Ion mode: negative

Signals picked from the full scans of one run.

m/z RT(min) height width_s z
445.105 4.91 1.1e2 9 1
728.057 4.91 1.0e2 3 1
163.037 4.91 9.7e1 4 -
649.167 4.91 9.5e1 8 -
1070.111 4.91 9.3e1 3 1
178.057 4.91 8.5e1 8 -
209.041 4.91 8.2e1 5 1
338.057 4.91 7.3e1 7 -
800.085 4.91 6.6e1 4 -
1041.176 4.91 5.5e1 4 -
747.033 4.91 4.8e1 4 -
402.122 4.91 4.4e1 5 -
730.036 4.92 3.8e2 9 -
665.131 4.92 8.5e1 5 -
650.183 4.92 4.7e1 4 -
743.098 4.92 4.6e1 4 -
562.126 4.92 4.1e1 5 -
455.993 4.93 1.1e2 6 -
357.126 4.93 5.1e1 5 -
768.021 4.93 5.0e1 5 -
483.985 4.94 2.2e2 6 -
467.165 4.94 4.5e1 4 -
455.031 4.95 4.9e1 6 -
533.154 4.97 7.8e1 5 1
223.047 4.98 1.3e3 4 -
533.164 4.98 7.4e1 6 -
134.018 4.98 5.6e1 4 -
728.046 4.98 5.3e1 6 1
736.073 4.98 4.8e1 4 -
133.010 4.99 7.7e2 9 -
421.987 4.99 7.7e1 9 1
392.987 4.99 4.7e1 3 -
420.985 5.00 6.5e1 3 -
187.939 5.00 4.2e1 7 -
225.062 5.01 4.9e1 5 -
494.069 5.02 3.9e2 3 1
116.928 5.04 4.7e1 10 -
357.132 5.07 5.7e1 7 -
389.116 5.09 4.4e1 6 -
207.025 5.11 7.2e1 5 -
416.095 5.12 3.7e2 4 -
417.106 5.13 7.3e1 4 -
418.103 5.13 5.6e1 3 -
469.201 5.14 1.3e2 6 -
121.027 5.25 5.5e1 5 -
416.097 5.27 1.7e2 4 1
462.063 5.28 3.8e3 3 -
463.081 5.28 1.1e3 5 -
464.077 5.28 1.1e3 5 -
465.088 5.28 2.0e2 4 -
560.997 5.28 1.5e2 5 -
466.082 5.28 8.4e1 4 -
116.927 5.29 4.5e1 16 -
478.075 5.29 1.2e3 6 1
925.184 5.29 4.2e1 4 -
745.283 5.31 4.2e1 3 -
821.306 5.34 1.1e2 5 -
777.321 5.34 4.3e1 4 -
837.302 5.35 1.0e2 5 1
137.006 5.35 5.0e1 38 -
500.146 5.41 1.2e2 6 -
591.158 5.43 8.4e2 5 1
691.078 5.44 4.7e1 6 1
736.078 5.45 5.2e1 6 -
543.159 5.72 5.5e1 8 -
591.157 5.75 3.7e2 7 1
807.295 5.77 1.2e2 6 1
137.005 5.90 4.9e1 19 -
529.011 5.98 6.7e1 8 -
476.065 5.99 4.8e3 6 -
478.090 5.99 2.5e3 6 -
480.095 5.99 1.8e2 8 -
975.192 5.99 8.1e1 6 1
977.172 5.99 7.8e1 6 1
1009.122 5.99 6.3e1 4 1
546.062 5.99 5.3e1 8 -
969.209 5.99 5.2e1 7 -
591.017 5.99 4.3e1 5 -
477.087 6.00 2.4e3 6 -
479.104 6.00 3.7e2 8 -
575.014 6.00 3.6e2 8 1
953.206 6.00 2.6e2 5 1
1006.124 6.00 1.6e2 5 1
556.055 6.00 1.2e2 5 1
998.262 6.00 7.3e1 4 1
495.098 6.00 6.1e1 5 -
476.615 6.00 5.3e1 5 -
991.166 6.00 4.3e1 6 -
1006.114 6.00 1.4e2 6 1
532.022 6.00 4.4e1 6 -
492.089 6.03 1.5e3 9 1
547.030 6.03 7.5e1 3 -
1022.113 6.05 4.3e1 5 -
430.119 6.06 5.4e1 5 -
591.167 6.07 5.1e1 7 1
591.012 6.08 5.9e1 4 -
591.156 6.21 7.5e1 9 1
137.006 6.21 4.5e1 37 -
519.302 6.27 6.1e1 5 -
137.006 7.02 4.9e1 14 -
137.006 7.74 4.9e1 25 -
137.008 8.21 4.4e1 15 -
137.006 8.52 4.1e1 17 -
137.007 8.76 4.4e1 19 -
530.078 8.97 2.7e2 11 1
236.102 9.10 8.5e1 10 -
221.152 9.10 5.0e1 10 -
293.169 9.12 4.6e1 5 -
531.084 9.14 4.4e1 8 -
531.085 9.34 4.2e1 7 -
115.919 9.99 5.0e1 39 -
125.875 10.00 4.2e1 12 -
116.926 11.00 1.5e2 223 1
265.145 11.43 6.5e1 19 -
265.144 11.84 4.6e1 13 -
485.276 12.54 5.0e1 8 -
311.163 12.71 4.3e1 7 -
485.270 12.79 4.9e1 7 1
485.278 12.96 5.9e1 21 -
100.931 13.23 4.7e1 44 -
134.889 13.32 4.2e1 11 -
485.273 13.35 7.9e1 26 1
485.270 13.41 6.4e1 8 -
100.931 13.47 5.0e1 19 -
485.277 13.61 4.3e1 3 -
100.929 13.62 5.3e1 15 -
134.891 13.64 4.2e1 8 -
100.930 13.98 6.2e1 21 -
134.891 14.01 5.0e1 22 -
170.831 14.06 4.6e1 36 -
134.892 14.34 5.3e1 15 -
134.892 14.42 4.8e1 3 -
325.178 14.43 4.8e1 7 -
405.264 14.59 4.2e1 7 -
325.179 14.63 4.3e1 21 -
199.849 14.71 4.2e1 13 -
200.857 14.72 4.3e1 5 -
815.473 14.78 4.6e1 8 -
293.174 14.93 4.1e1 5 -
815.472 14.96 5.1e1 9 -
325.178 15.04 5.7e1 4 -
815.490 15.09 4.9e1 9 -
144.920 15.11 4.2e1 14 -
815.479 15.15 4.9e1 4 -
199.845 15.21 6.9e1 6 -
395.251 15.21 4.9e1 7 -
293.173 15.23 4.7e1 4 -
216.849 15.25 4.6e1 18 -
200.852 15.28 5.5e1 6 -
125.925 15.33 5.2e1 11 -
144.921 15.34 5.1e1 26 -
134.892 15.35 8.4e1 49 -
199.850 15.36 8.1e1 6 -
815.479 15.36 5.5e1 12 -
199.848 15.41 8.8e1 40 -
116.922 15.42 3.7e2 107 -
125.927 15.42 5.4e1 49 -
216.852 15.42 5.1e1 8 -
216.848 15.51 5.6e1 4 -
113.923 15.51 4.4e1 15 -
136.890 15.53 4.2e1 25 -
117.925 15.59 8.1e1 49 -
216.850 15.59 5.3e1 20 -
293.174 15.63 4.6e1 26 -
707.461 15.67 4.2e1 7 -
406.259 15.70 4.2e1 7 -
144.921 15.73 4.2e1 22 -
405.261 15.74 1.3e2 39 -
815.485 15.77 5.2e1 24 -
117.924 15.81 7.5e1 15 -
200.853 15.83 8.3e1 24 -
355.153 15.85 5.2e1 5 -
101.930 15.86 4.2e1 9 -
101.931 15.93 4.8e1 9 -
467.311 15.95 1.6e2 7 1
199.848 15.97 8.1e1 26 -
815.483 15.98 4.2e1 17 -
405.260 15.99 1.3e2 13 -
113.925 16.07 4.3e1 32 -
200.851 16.09 1.0e2 4 -
293.172 16.14 4.1e1 12 -
117.923 16.17 7.1e1 12 -
405.260 16.20 1.4e2 18 -
136.892 16.24 4.3e1 8 -
293.178 16.27 4.5e1 8 -
683.494 16.29 1.9e2 14 1
117.924 16.29 5.4e1 4 -
741.413 16.32 4.6e1 6 -
101.931 16.32 4.4e1 28 -
134.892 16.35 1.0e2 56 1
199.850 16.35 6.5e1 4 -
573.421 16.38 1.1e2 14 -
113.924 16.40 4.4e1 23 -
572.421 16.41 2.9e2 15 1
117.925 16.41 5.2e1 8 -
423.316 16.43 6.5e1 5 -
495.303 16.44 2.1e2 5 1
683.483 16.44 7.2e1 6 -
234.818 16.51 4.3e1 4 -
195.809 16.52 4.3e1 7 -
